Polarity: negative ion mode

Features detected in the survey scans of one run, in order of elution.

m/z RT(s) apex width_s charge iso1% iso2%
342.857 763 1.2e1 8 - - -
340.866 764 1.2e1 9 - - -
164.897 766 1.2e1 17 - - -
145.899 767 9.1e0 5 - - -
146.902 768 1.2e1 7 - - -
187.895 768 5.1e0 7 - - -
140.902 769 1.2e1 5 - - -
154.948 769 4.1e0 6 - - -
805.469 772 1.4e1 11 - - -
146.938 772 9.1e0 8 - - -
127.929 772 5.1e0 7 - - -
429.808 773 9.1e0 16 - - -
186.940 773 4.1e0 14 - - -
112.987 774 1.5e1 9 - - -
102.936 775 1.5e1 26 - - -
311.174 777 1.6e1 14 - - -
183.018 779 1.0e1 6 - - -
118.930 779 8.7e0 7 - - -
174.871 780 1.3e1 14 - - -
161.892 781 1.3e1 7 - - -
176.864 783 1.1e1 10 - - -
178.860 784 9.4e0 9 - - -
182.985 784 4.1e0 6 - - -
123.902 785 9.2e0 12 - - -
133.930 785 5.1e0 12 - - -
114.937 787 1.5e1 21 - - -
125.933 788 6.1e0 16 - - -
117.926 789 1.6e1 10 - - -
158.895 791 1.3e1 22 - - -
145.899 791 5.1e0 16 - - -
492.776 792 7.1e0 15 - - -
190.896 792 5.1e0 12 - - -
123.906 793 1.2e1 11 - - -
127.934 793 8.1e0 7 - - -
140.903 793 7.1e0 7 - - -
101.936 793 7.1e0 16 - - -
160.895 794 1.6e1 14 - - -
340.868 794 1.5e1 9 - - -
102.951 794 1.3e1 6 - - -
156.898 795 1.4e1 8 - - -
429.804 795 7.1e0 8 - - -
114.935 797 1.6e1 8 - - -
113.929 799 7.1e0 8 - - -
544.703 799 3.0e0 8 - - -
134.871 800 3.0e0 11 - - -
102.935 802 9.1e0 9 - - -
129.935 803 1.2e1 6 - - -
156.893 803 1.2e1 10 - - -
104.930 803 5.1e0 7 - - -
178.849 803 2.6e0 8 - - -
309.176 804 1.6e1 5 - - -
146.899 805 1.2e1 11 - - -
192.932 805 5.1e0 9 - - -
101.931 806 7.1e0 7 - - -
133.930 807 7.1e0 9 - - -
143.900 807 6.1e0 18 - - -
199.856 808 8.1e0 10 - - -
117.928 809 1.4e1 5 - - -
144.892 811 9.1e0 12 - - -
220.829 811 3.0e0 11 - - -
429.809 812 6.1e0 8 - - -
174.864 813 1.3e1 12 - - -
113.931 813 8.1e0 7 - - -
160.893 814 1.6e1 21 - - -
164.891 815 8.2e0 6 - - -
925.241 815 8.1e0 6 - - -
146.937 815 7.1e0 9 - - -
158.892 816 1.0e1 14 - - -
104.927 816 3.1e0 9 - - -
713.195 817 1.4e1 11 - - -
206.881 818 3.0e0 10 - - -
140.901 820 7.1e0 4 - - -
299.271 821 5.7e0 9 - - -
161.893 824 1.5e1 17 - - -
102.933 824 1.2e1 5 - - -
146.895 824 1.1e1 9 - - -
118.928 824 1.0e1 4 - - -
142.902 824 9.1e0 11 - - -
123.902 825 1.6e1 12 - - -
172.873 825 4.1e0 5 - - -
159.899 826 1.5e1 9 - - -
186.937 827 8.1e0 19 - - -
189.848 827 6.2e0 12 - - -
134.897 827 4.1e0 12 - - -
117.930 830 1.6e1 14 - - -
174.864 830 1.5e1 9 - - -
187.944 830 6.1e0 6 - - -
555.286 831 1.6e1 11 - - -
125.900 831 1.2e1 15 - - -
342.850 832 7.1e0 7 - - -
260.826 832 6.1e0 7 - - -
101.937 832 6.1e0 7 - - -
127.934 832 5.1e0 12 - - -
144.890 833 6.1e0 9 - - -
137.005 834 1.3e1 9 - - -
133.929 834 7.1e0 4 - - -
171.879 835 3.0e0 6 - - -
713.193 836 1.6e1 8 - - -
180.880 836 5.1e0 9 - - -
344.855 837 1.3e1 10 - - -
562.737 838 3.0e0 11 - - -
342.864 839 9.1e0 5 - - -
102.934 839 9.1e0 6 - - -
158.893 840 8.1e0 13 - - -
486.285 841 5.1e0 7 - - -
160.895 843 1.4e1 9 - - -
140.898 843 8.1e0 8 - - -
183.013 845 9.1e0 9 - - -
134.897 845 8.3e0 13 - - -
113.928 846 7.1e0 10 - - -
145.929 846 4.1e0 8 - - -
713.201 847 1.4e1 14 - - -
137.009 847 9.1e0 21 - - -
203.872 847 9.1e0 11 - - -
199.857 847 7.1e0 8 - - -
133.928 847 4.1e0 5 - - -
142.893 848 8.9e0 17 - - -
714.182 848 7.1e0 7 - - -
154.948 848 7.1e0 5 - - -
146.895 849 1.0e1 8 - - -
826.493 849 4.1e0 9 - - -
188.891 849 3.0e0 9 - - -
158.896 851 9.1e0 14 - - -
926.222 853 8.1e0 9 - - -
1880.412 854 3.0e0 11 - - -
270.869 855 8.3e0 8 - - -
297.249 855 7.1e0 10 - - -
366.787 856 4.1e0 11 - - -
101.935 858 1.0e1 21 - - -
144.892 860 8.1e0 7 - - -
113.931 861 8.1e0 9 - - -
169.880 861 7.8e0 7 - - -
486.282 861 4.1e0 8 - - -
713.176 863 1.4e1 8 - - -
127.933 863 9.1e0 6 - - -
184.888 864 4.1e0 11 - - -
156.895 865 9.1e0 11 - - -
200.860 865 7.1e0 13 - - -
125.931 866 1.5e1 18 - - -
134.868 866 7.1e0 21 - - -
117.925 867 1.5e1 10 - - -
113.928 871 1.4e1 12 - - -
101.931 871 8.1e0 7 - - -
154.953 871 5.1e0 10 - - -
214.837 872 1.1e1 9 - - -
144.894 872 1.1e1 7 - - -
160.894 874 1.5e1 12 - - -
159.893 876 1.3e1 7 - - -
199.857 876 6.1e0 15 - - -
144.928 879 1.4e1 16 - - -
203.870 879 7.1e0 14 - - -
713.179 881 1.5e1 9 - - -
127.928 882 5.1e0 7 - - -
118.930 888 8.8e0 8 - - -
925.250 890 1.6e1 7 - - -
156.896 891 1.3e1 8 - - -
174.868 891 1.1e1 10 - - -
158.894 891 1.0e1 7 - - -
161.891 891 8.1e0 4 - - -
134.867 891 6.1e0 7 - - -
162.898 893 1.5e1 7 - - -
637.159 893 1.1e1 21 - - -
353.210 893 1.1e1 13 - - -
223.804 893 1.0e1 5 - - -
715.168 895 6.1e0 8 - - -
714.176 898 1.5e1 10 - - -
203.876 898 9.1e0 8 - - -
161.897 899 6.1e0 4 - - -
187.943 900 4.1e0 6 - - -
1001.308 901 6.4e0 7 - - -
848.487 902 5.3e0 6 - - -
888.551 903 7.1e0 6 - - -
262.820 903 7.1e0 9 - - -
178.884 904 6.1e0 9 - - -
637.136 905 1.3e1 8 - - -
156.899 906 1.5e1 13 - - -
212.838 907 1.4e1 8 - - -
132.869 907 6.0e0 19 - - -
225.801 909 1.2e1 13 - - -
172.963 909 8.1e0 10 - - -
118.929 910 1.2e1 10 - - -
518.971 911 7.1e0 8 - - -
113.929 912 1.6e1 23 - - -
154.948 912 9.1e0 13 - - -
101.936 913 1.4e1 6 - - -
109.941 914 4.1e0 8 - - -
789.217 915 1.2e1 10 - - -
143.901 916 8.1e0 11 - - -
130.934 916 5.1e0 14 - - -
715.174 917 1.2e1 7 - - -
240.875 917 8.0e0 9 - - -
314.737 918 1.1e1 8 - - -
344.856 918 9.1e0 9 - - -
593.163 918 6.1e0 5 - - -
144.903 920 1.0e1 16 - - -
486.291 920 8.3e0 8 - - -
154.951 921 1.2e1 7 - - -
190.894 922 9.1e0 9 - - -
156.896 923 1.3e1 10 - - -
164.894 924 8.3e0 10 - - -
